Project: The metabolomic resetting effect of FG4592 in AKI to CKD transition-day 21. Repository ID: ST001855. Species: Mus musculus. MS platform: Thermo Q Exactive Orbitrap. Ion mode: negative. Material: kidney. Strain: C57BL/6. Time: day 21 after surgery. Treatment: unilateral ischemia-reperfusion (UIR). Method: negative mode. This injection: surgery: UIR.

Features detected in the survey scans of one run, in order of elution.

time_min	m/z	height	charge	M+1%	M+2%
1.07	458.086	3.1e4	-	-	-
1.08	130.086	5.4e5	-	-	-
1.08	273.891	6.9e4	-	-	-
1.08	316.890	5.0e4	-	-	-
1.08	342.045	4.7e4	-	-	-
1.09	302.052	4.7e5	1	13	-
1.09	419.988	4.4e5	1	21	4
1.09	240.051	9.7e4	-	-	-
1.09	194.897	5.5e4	-	-	-
1.09	363.068	4.6e4	-	-	-
1.09	404.095	4.5e4	-	-	-
1.09	424.037	4.1e4	-	-	-
1.09	502.014	3.5e4	-	-	-
1.09	345.058	2.6e4	-	-	-
1.09	446.142	2.6e4	-	-	-
1.10	216.853	2.5e5	-	-	-
1.10	217.853	6.3e4	-	-	-
1.10	264.952	3.9e5	-	-	-
1.10	129.018	3.5e5	-	-	-
1.10	117.018	2.6e5	-	-	-
1.10	294.831	1.8e5	-	-	-
1.10	286.934	3.3e4	-	-	-
1.10	257.078	2.6e4	-	-	-
1.11	289.068	3.5e5	1	9	-
1.11	388.993	1.5e5	-	-	-
1.11	85.028	5.9e4	-	-	-
1.11	233.030	5.7e4	-	-	-
1.11	331.958	5.0e4	-	-	-
1.11	376.100	3.9e4	-	-	-
1.11	368.999	3.5e4	-	-	-
1.11	235.046	3.2e4	-	-	-
1.13	294.994	6.0e5	-	-	-
1.13	205.035	5.8e5	1	7	-
1.13	173.008	4.0e5	-	-	-
1.13	372.971	2.6e5	-	-	-
1.13	338.988	2.6e5	-	-	-
1.13	196.975	1.9e5	-	-	-
1.13	238.986	1.6e5	-	-	-
1.13	293.998	1.3e5	-	-	-
1.13	271.057	1.2e5	-	-	-
1.13	241.002	5.7e4	-	-	-
1.13	226.986	4.5e4	-	-	-
1.16	290.945	6.6e5	-	-	-
1.16	184.954	6.3e5	-	-	-
1.16	210.991	6.3e5	-	-	-
1.16	273.002	6.2e5	-	-	-
1.16	166.974	2.7e5	-	-	-
1.16	359.002	2.4e5	-	-	-
1.16	338.997	2.1e5	-	-	-
1.16	631.058	1.2e5	-	-	-
1.16	115.919	1.1e5	-	-	-
1.16	317.099	4.0e4	-	-	-
1.16	94.028	2.7e4	-	-	-
1.18	130.086	6.2e5	-	-	-
1.18	288.987	4.6e5	-	-	-
1.18	521.984	2.4e5	-	-	-
1.18	272.000	2.4e5	-	-	-
1.18	139.039	4.3e4	-	-	-
1.18	154.997	3.3e4	-	-	-
1.20	88.986	4.3e5	-	-	-
1.20	275.089	3.8e5	-	-	-
1.20	308.062	3.5e5	-	-	-
1.20	236.023	7.2e4	-	-	-
1.20	166.043	4.8e4	-	-	-
1.23	316.044	6.2e5	-	-	-
1.23	145.013	5.9e5	-	-	-
1.23	311.002	5.4e5	-	-	-
1.23	168.980	4.9e5	-	-	-
1.23	135.017	3.9e5	-	-	-
1.23	429.028	3.3e5	-	-	-
1.23	366.026	2.9e5	-	-	-
1.23	207.014	2.3e5	-	-	-
1.23	163.023	2.3e5	-	-	-
1.23	196.931	1.9e5	-	-	-
1.23	152.985	1.8e5	-	-	-
1.23	174.040	1.5e5	-	-	-
1.23	138.969	1.3e5	-	-	-
1.23	195.991	1.1e5	-	-	-
1.23	168.990	6.4e4	-	-	-
1.26	188.055	6.7e5	-	-	-
1.26	296.045	5.5e5	-	-	-
1.26	398.016	3.6e5	-	-	-
1.26	274.093	1.8e5	-	-	-
1.26	204.051	9.1e4	-	-	-
1.26	187.024	9.0e4	-	-	-
1.26	162.048	6.8e4	-	-	-
1.26	175.060	4.2e4	-	-	-
1.28	261.073	5.7e5	-	-	-
1.28	306.939	3.0e5	-	-	-
1.28	387.054	2.7e5	-	-	-
1.28	171.029	1.1e5	-	-	-
1.28	127.039	8.9e4	-	-	-
1.30	190.017	5.3e5	-	-	-
1.30	189.051	4.4e5	-	-	-
1.30	403.112	3.8e5	-	-	-
1.30	441.028	2.1e5	-	-	-
1.30	165.018	1.8e5	-	-	-
1.30	152.001	1.2e5	-	-	-
1.30	166.017	1.2e5	-	-	-
1.30	170.045	1.1e5	-	-	-
